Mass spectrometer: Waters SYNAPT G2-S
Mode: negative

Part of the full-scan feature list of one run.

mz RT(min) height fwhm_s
631.265 13.68 4.5e2 40
283.161 13.73 4.3e3 38
255.140 13.73 1.7e3 44
130.918 13.73 1.3e3 516
383.213 13.73 8.9e2 43
381.034 13.73 8.5e2 370
367.224 13.73 6.6e2 69
369.166 13.73 5.9e2 43
533.191 13.73 5.7e2 38
397.187 13.73 5.4e2 52
249.025 13.73 5.3e2 41
409.161 13.73 5.1e2 40
684.179 13.73 4.9e2 78
499.182 13.73 4.7e2 90
492.182 13.73 4.6e2 46
517.202 13.73 4.3e2 72
495.261 13.73 4.2e2 72
709.304 13.78 1.7e3 70
806.330 13.78 9.2e2 32
627.226 13.78 8.1e2 34
279.061 13.78 7.8e2 370
425.209 13.78 7.5e2 46
598.288 13.78 7.4e2 52
692.288 13.78 5.5e2 92
730.172 13.78 5.4e2 52
279.131 13.78 5.2e2 306
683.174 13.78 4.9e2 72
313.052 13.78 4.9e2 394
613.173 13.78 4.7e2 67
544.115 13.78 4.6e2 52
206.993 13.78 4.4e2 324
485.172 13.78 4.4e2 93
638.341 13.83 4.7e3 9
383.050 13.83 4.1e3 46
749.262 13.83 5.4e2 53
439.220 13.83 5.0e2 52
773.207 13.83 4.7e2 87
737.287 13.83 4.5e2 78
745.295 13.83 4.5e2 41
428.997 13.83 4.4e2 35
381.235 13.83 4.2e2 78
726.360 13.88 1.5e3 20
716.336 13.88 5.6e2 20
840.261 13.88 5.1e2 137
795.322 13.88 4.3e2 17
794.322 13.88 4.3e2 52
664.348 13.93 5.4e3 17
479.199 13.93 6.9e2 46
481.251 13.93 6.0e2 78
411.234 13.93 5.6e2 67
737.324 13.98 2.2e3 61
682.286 13.98 6.4e2 75
639.250 13.98 5.1e2 49
639.215 14.06 1.2e3 52
637.357 14.11 6.1e3 14
627.332 14.11 1.0e3 17
772.205 14.11 6.7e2 81
789.330 14.11 5.6e2 49
705.321 14.11 4.4e2 29
457.151 14.16 7.4e2 78
653.262 14.16 5.8e2 64
395.246 14.16 4.6e2 101
740.371 14.21 1.4e3 12
708.357 14.21 1.3e3 12
652.351 14.21 1.0e3 9
724.318 14.21 8.6e2 67
730.345 14.21 6.0e2 18
808.330 14.21 5.6e2 142
698.335 14.21 5.3e2 26
467.241 14.21 4.6e2 46
581.315 14.26 1.5e3 66
681.283 14.26 1.4e3 72
667.272 14.26 1.1e3 66
714.363 14.26 9.9e2 61
782.329 14.26 4.7e2 38
640.392 14.31 1.3e3 61
696.297 14.36 9.9e2 81
693.282 14.36 4.8e2 104
174.892 14.42 6.0e3 562
654.364 14.42 4.9e2 75
692.368 14.47 3.2e4 14
682.343 14.47 7.1e3 14
754.382 14.47 2.8e3 46
666.362 14.47 2.1e3 14
188.939 14.47 1.3e3 513
744.357 14.47 1.2e3 49
691.285 14.47 9.8e2 95
698.374 14.47 9.0e2 55
751.335 14.47 7.6e2 55
822.342 14.47 7.1e2 38
686.339 14.47 5.2e2 41
765.344 14.54 1.3e3 40
796.335 14.54 8.2e2 46
705.288 14.54 6.6e2 61
601.313 14.54 5.6e2 32
656.339 14.54 5.3e2 23
728.375 14.59 2.0e3 46
723.314 14.59 1.6e3 67
696.361 14.59 7.1e2 40
599.310 14.59 6.2e2 78
